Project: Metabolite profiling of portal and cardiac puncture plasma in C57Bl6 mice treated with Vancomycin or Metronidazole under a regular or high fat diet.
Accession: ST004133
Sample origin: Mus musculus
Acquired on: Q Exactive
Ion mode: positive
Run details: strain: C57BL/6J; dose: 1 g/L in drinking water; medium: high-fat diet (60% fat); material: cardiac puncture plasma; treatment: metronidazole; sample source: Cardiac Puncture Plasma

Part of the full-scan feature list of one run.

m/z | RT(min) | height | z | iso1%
74.096 | 0.83 | 1.1e6 | - | -
74.096 | 0.88 | 9.5e5 | - | -
184.984 | 0.88 | 9.4e5 | - | -
79.021 | 0.88 | 8.8e5 | - | -
130.060 | 0.88 | 4.8e5 | - | -
171.148 | 0.89 | 6.0e5 | - | -
100.075 | 0.89 | 2.4e5 | - | -
102.127 | 0.90 | 2.6e5 | - | -
223.987 | 0.91 | 4.5e5 | - | -
186.980 | 0.91 | 3.8e5 | - | -
114.091 | 0.91 | 2.4e5 | - | -
79.021 | 0.91 | 9.0e5 | - | -
163.132 | 0.92 | 8.4e5 | - | -
173.077 | 0.92 | 4.0e5 | 1 | 9
100.075 | 0.92 | 2.3e5 | - | -
130.060 | 0.93 | 5.3e5 | - | -
177.038 | 0.98 | 3.6e5 | - | -
194.065 | 0.98 | 2.6e5 | - | -
74.096 | 0.99 | 7.7e5 | - | -
266.031 | 1.01 | 1.9e5 | - | -
100.075 | 1.03 | 2.2e5 | - | -
111.020 | 1.03 | 2.9e5 | - | -
211.111 | 1.04 | 3.3e5 | - | -
134.059 | 1.04 | 1.9e6 | 1 | 9
250.036 | 1.05 | 1.5e6 | 1 | 8
250.986 | 1.07 | 1.3e6 | 1 | 2
168.122 | 1.08 | 4.2e5 | - | -
254.991 | 1.08 | 1.9e5 | - | -
369.349 | 1.10 | 1.3e6 | 1 | 30
151.096 | 1.13 | 1.9e6 | - | -
195.122 | 1.13 | 2.7e6 | - | -
111.020 | 1.16 | 2.9e5 | - | -
79.021 | 1.18 | 7.1e5 | - | -
114.091 | 1.18 | 2.3e5 | - | -
83.060 | 1.18 | 2.0e5 | - | -
241.002 | 1.19 | 9.3e5 | - | -
266.005 | 1.20 | 1.7e5 | - | -
171.148 | 1.21 | 5.7e5 | 1 | 14
130.060 | 1.21 | 5.7e5 | - | -
196.125 | 1.21 | 2.4e5 | - | -
100.075 | 1.22 | 2.2e5 | - | -
79.021 | 1.24 | 7.5e5 | - | -
300.199 | 1.25 | 4.0e5 | - | -
239.147 | 1.27 | 9.2e5 | - | -
144.981 | 1.27 | 2.7e5 | 1 | 6
171.148 | 1.28 | 5.7e5 | - | -
296.043 | 1.29 | 3.0e5 | - | -
130.060 | 1.29 | 6.1e5 | - | -
256.174 | 1.30 | 4.2e5 | - | -
173.077 | 1.30 | 2.7e5 | 1 | 8
130.060 | 1.31 | 5.7e5 | - | -
85.039 | 1.31 | 2.8e5 | - | -
140.106 | 1.31 | 2.4e5 | - | -
212.148 | 1.32 | 2.0e5 | - | -
114.986 | 1.33 | 4.3e5 | - | -
79.021 | 1.33 | 7.7e5 | - | -
114.091 | 1.33 | 2.2e5 | - | -
217.103 | 1.33 | 2.5e5 | 1 | 10
163.132 | 1.34 | 7.3e5 | - | -
114.986 | 1.34 | 5.6e5 | - | -
100.075 | 1.36 | 2.0e5 | - | -
163.132 | 1.38 | 7.1e5 | - | -
171.148 | 1.38 | 4.8e5 | - | -
310.887 | 1.39 | 8.7e5 | - | -
312.885 | 1.39 | 8.2e5 | - | -
314.883 | 1.39 | 2.5e5 | - | -
605.740 | 1.39 | 1.8e5 | - | -
506.790 | 1.39 | 4.3e5 | - | -
308.889 | 1.39 | 2.9e5 | - | -
409.837 | 1.39 | 2.6e5 | - | -
100.075 | 1.39 | 2.0e5 | - | -
140.106 | 1.40 | 2.4e5 | - | -
504.792 | 1.40 | 2.2e5 | - | -
114.986 | 1.41 | 8.2e5 | - | -
116.984 | 1.41 | 8.2e5 | - | -
508.788 | 1.41 | 4.1e5 | - | -
510.786 | 1.41 | 2.1e5 | - | -
163.132 | 1.41 | 7.4e5 | - | -
171.148 | 1.42 | 4.8e5 | - | -
283.173 | 1.45 | 1.8e5 | - | -
76.733 | 1.49 | 2.7e5 | - | -
293.209 | 1.50 | 2.1e5 | 1 | 21
664.597 | 1.50 | 1.8e5 | 1 | 49
295.224 | 1.51 | 6.6e5 | 1 | 20
175.147 | 1.51 | 2.7e5 | 1 | 20
319.224 | 1.51 | 2.5e5 | 1 | 23
367.333 | 1.51 | 6.2e5 | 1 | 30
161.131 | 1.52 | 3.9e5 | 1 | 17
311.219 | 1.52 | 1.7e5 | 1 | 31
76.733 | 1.52 | 3.6e5 | - | -
243.209 | 1.52 | 2.8e5 | 1 | 21
688.596 | 1.52 | 2.3e5 | 1 | 63
220.176 | 1.52 | 1.8e5 | - | -
666.613 | 1.53 | 1.2e6 | 1 | 49
776.224 | 1.53 | 7.1e5 | - | -
777.225 | 1.53 | 5.6e5 | 1 | 78
684.196 | 1.53 | 3.1e5 | 1 | 68
515.410 | 1.53 | 2.0e5 | - | -
708.505 | 1.53 | 2.0e5 | 1 | 52
544.454 | 1.53 | 3.7e5 | 1 | 34
